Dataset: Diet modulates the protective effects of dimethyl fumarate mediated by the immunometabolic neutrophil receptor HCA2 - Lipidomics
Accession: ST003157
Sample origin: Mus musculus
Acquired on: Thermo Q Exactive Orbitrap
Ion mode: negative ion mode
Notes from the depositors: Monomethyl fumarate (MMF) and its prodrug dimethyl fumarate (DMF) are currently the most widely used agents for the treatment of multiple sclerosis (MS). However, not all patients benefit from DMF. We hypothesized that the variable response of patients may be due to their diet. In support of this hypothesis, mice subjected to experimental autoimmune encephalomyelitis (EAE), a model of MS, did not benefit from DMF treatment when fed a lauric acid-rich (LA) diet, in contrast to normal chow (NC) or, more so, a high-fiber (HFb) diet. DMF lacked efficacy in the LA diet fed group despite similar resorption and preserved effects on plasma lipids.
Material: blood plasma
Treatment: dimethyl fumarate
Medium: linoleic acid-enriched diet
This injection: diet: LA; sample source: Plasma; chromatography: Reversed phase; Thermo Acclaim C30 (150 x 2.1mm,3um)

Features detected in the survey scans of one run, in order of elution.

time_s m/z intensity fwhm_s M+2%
1107 1151.819 1.6e5 19 30
1107 985.800 9.9e4 15 28
1107 1002.784 5.8e4 10 -
1107 724.686 4.9e4 10 -
1107 1219.809 4.0e4 19 -
1108 885.687 4.5e4 10 -
1108 722.671 4.1e4 12 -
1111 708.655 1.1e6 10 15
1111 988.779 1.0e6 12 30
1111 662.649 6.1e5 10 12
1111 698.626 4.1e5 10 31
1111 725.645 3.2e5 10 15
1111 1056.766 2.5e5 10 34
1111 1011.821 1.9e5 23 27
1111 938.763 1.5e5 12 -
1111 1124.754 1.2e5 14 37
1111 1192.741 9.9e4 12 39
1111 1260.726 8.1e4 12 39
1111 1328.715 7.1e4 10 38
1111 1396.703 5.5e4 14 51
1111 1464.691 4.6e4 12 42
1111 1532.678 4.1e4 12 43
1111 1150.767 4.1e4 42 -
1111 1006.747 4.0e4 9 -
1111 824.555 3.9e4 7 -
1112 1014.794 3.2e5 41 -
1112 964.779 1.8e5 19 20
1112 870.761 7.4e4 7 -
1112 1082.779 7.0e4 16 -
1112 812.658 4.9e4 11 -
1112 1218.752 4.0e4 41 -
1117 1010.834 2.6e5 12 -
1117 1078.827 1.0e5 15 -
1117 1000.813 6.9e4 19 49
1117 712.893 6.0e4 15 -
1117 1079.810 5.5e4 21 -
1117 877.842 4.9e4 20 -
1117 1068.802 4.2e4 24 -
1119 520.913 1.0e6 14 -
1119 602.917 4.8e5 15 -
1119 361.165 4.3e5 14 -
1119 452.925 4.1e5 14 -
1119 670.905 3.9e5 15 -
1119 578.872 3.1e5 15 31
1119 646.860 2.7e5 15 -
1119 510.884 2.3e5 14 30
1119 714.848 2.2e5 20 -
1119 316.949 1.9e5 14 -
1119 384.937 1.9e5 14 -
1119 378.155 1.1e5 14 -
1119 630.889 1.1e5 15 -
1119 743.602 1.1e5 9 -
1119 592.888 9.7e4 15 -
1119 632.927 8.0e4 15 -
1119 524.899 7.4e4 14 -
1119 564.939 6.4e4 22 -
1119 442.896 6.2e4 14 -
1119 562.901 6.1e4 15 -
1119 548.944 6.1e4 14 -
1119 568.843 5.2e4 14 -
1119 582.883 5.2e4 14 -
1119 694.867 4.9e4 17 -
1119 604.874 4.9e4 14 -
1119 636.832 4.9e4 15 -
1119 626.878 4.8e4 14 -
1119 496.951 4.5e4 17 -
1119 522.917 4.2e4 11 -
1119 595.863 4.1e4 15 -
1119 398.952 4.0e4 14 -
1119 672.862 4.0e4 15 -
1119 940.773 4.0e4 22 -
1119 1036.847 3.9e4 9 -
1122 814.675 6.6e4 15 -
1129 1174.871 4.7e4 18 -
1129 1032.811 4.7e4 14 55
1131 680.662 1.0e5 8 -
1131 710.673 9.3e4 11 -
1131 664.667 4.6e4 8 -
1132 505.503 1.5e5 12 -
1132 754.700 4.0e4 10 -
1135 738.705 6.9e4 12 -
1139 722.674 2.6e5 9 -
1139 676.667 1.4e5 11 -
1139 712.645 9.6e4 9 33
1139 648.370 8.4e4 38 -
1139 739.664 8.0e4 9 -
1139 1153.841 3.9e4 20 -
1141 1016.814 3.7e5 13 -
1141 1084.802 8.2e4 13 -
1141 731.605 4.8e4 10 -
1141 1152.790 4.3e4 26 -
1143 1040.813 1.6e5 12 -
1143 1039.803 5.6e4 12 -
1143 902.730 4.5e4 26 -
1147 887.706 8.6e4 12 25
1151 820.747 7.8e4 11 -
1151 896.778 5.0e4 9 -
1153 1042.828 8.6e4 36 -
1153 846.763 6.6e4 13 -
1154 1018.826 1.4e5 32 -
1154 1086.813 3.9e4 14 -
1156 966.796 1.6e5 11 -
1156 918.724 6.4e4 24 23
1156 724.688 5.5e4 11 -
1158 992.813 9.8e4 17 -
1158 768.715 8.3e4 11 18
1158 722.708 7.2e4 11 -
1159 1013.833 1.1e5 20 26
1159 1064.879 5.9e4 14 -
1159 822.762 4.6e4 11 -
1159 794.731 3.9e4 12 -
1161 1038.864 1.3e5 11 54
1164 999.728 2.9e5 9 22
1166 968.806 5.5e4 23 -
1170 656.889 8.4e5 25 4
1170 724.876 6.6e5 78 5
1170 452.924 4.0e5 17 -
1170 738.892 3.4e5 77 5
1170 806.879 2.5e5 78 -
1170 316.948 1.9e5 15 -
1170 384.936 1.8e5 15 -
1170 466.940 1.5e5 19 -
1170 605.891 1.4e5 31 -
1170 537.902 1.2e5 19 -
1170 660.875 1.1e5 21 -
1170 673.879 1.0e5 85 -
1170 698.877 1.0e5 30 -
1170 521.915 9.8e4 17 -
1170 741.867 9.4e4 27 -
1170 378.154 9.1e4 15 -
1170 580.868 9.0e4 17 -
1170 1019.831 8.4e4 18 -
1170 648.857 8.0e4 23 -
1170 603.919 6.5e4 17 -
1170 1132.804 6.5e4 54 -
1170 762.854 6.2e4 21 -
1170 837.080 5.6e4 29 -
1170 700.915 5.4e4 25 -
1170 780.880 5.3e4 27 -
1170 687.894 4.6e4 25 -
1170 830.844 4.3e4 25 -
1170 646.942 4.3e4 76 -
1170 469.914 4.3e4 19 -
1170 644.904 4.2e4 19 -
1170 330.964 4.0e4 15 -
1170 551.919 4.0e4 25 -
1173 792.864 4.4e5 78 6
1173 782.835 1.5e5 87 -
1173 766.864 8.5e4 75 -
1173 684.919 8.3e4 21 -
1173 752.907 6.9e4 87 -
1173 394.892 6.5e4 19 -
1173 671.908 5.2e4 32 -
1173 619.906 5.2e4 19 -
1173 748.847 4.5e4 36 -
1176 860.852 3.0e5 78 -
1176 874.867 1.9e5 77 -
1176 942.855 1.6e5 77 -
1176 598.856 7.9e4 20 -
1176 932.827 7.1e4 77 -
1176 888.883 6.7e4 75 -
1176 666.844 6.6e4 27 -
1176 809.854 5.5e4 94 -
1176 734.831 5.3e4 21 -
1176 680.859 5.2e4 23 -
1176 612.872 4.6e4 34 -
1176 1200.792 4.3e4 51 -
1176 1146.819 4.3e4 74 -
1176 816.834 4.0e4 23 -
1176 898.831 4.0e4 72 -
1176 530.868 3.9e4 21 -
1179 686.428 1.9e5 17 -
1179 676.400 1.8e5 42 39
1179 996.827 1.6e5 74 -
1179 1064.816 1.0e5 50 -
1179 658.397 9.8e4 14 -
1179 648.368 7.8e4 42 30
1179 784.833 5.6e4 78 -
1179 700.480 5.2e4 49 -
1179 902.842 4.8e4 59 -
1179 700.446 4.4e4 25 -
1179 848.868 4.1e4 91 -
1181 1044.843 8.2e4 35 -
1184 862.690 2.0e5 10 23
1184 1020.842 4.1e4 40 -
1191 533.533 9.9e4 11 -
1193 874.794 1.3e5 11 -
1193 848.776 9.2e4 13 -
1193 865.768 4.5e4 8 -
1193 1046.856 4.2e4 28 -
1196 1092.909 4.1e5 13 32
1196 1160.897 1.0e5 11 37
1196 1082.881 7.4e4 15 68
1196 994.830 5.4e4 13 -
1198 1118.925 1.2e5 14 -
1198 1109.899 6.3e4 13 -
1198 1136.932 4.0e4 33 -
1198 976.846 3.9e4 21 -
1200 1066.893 2.4e5 11 39
1200 1134.881 5.9e4 9 -
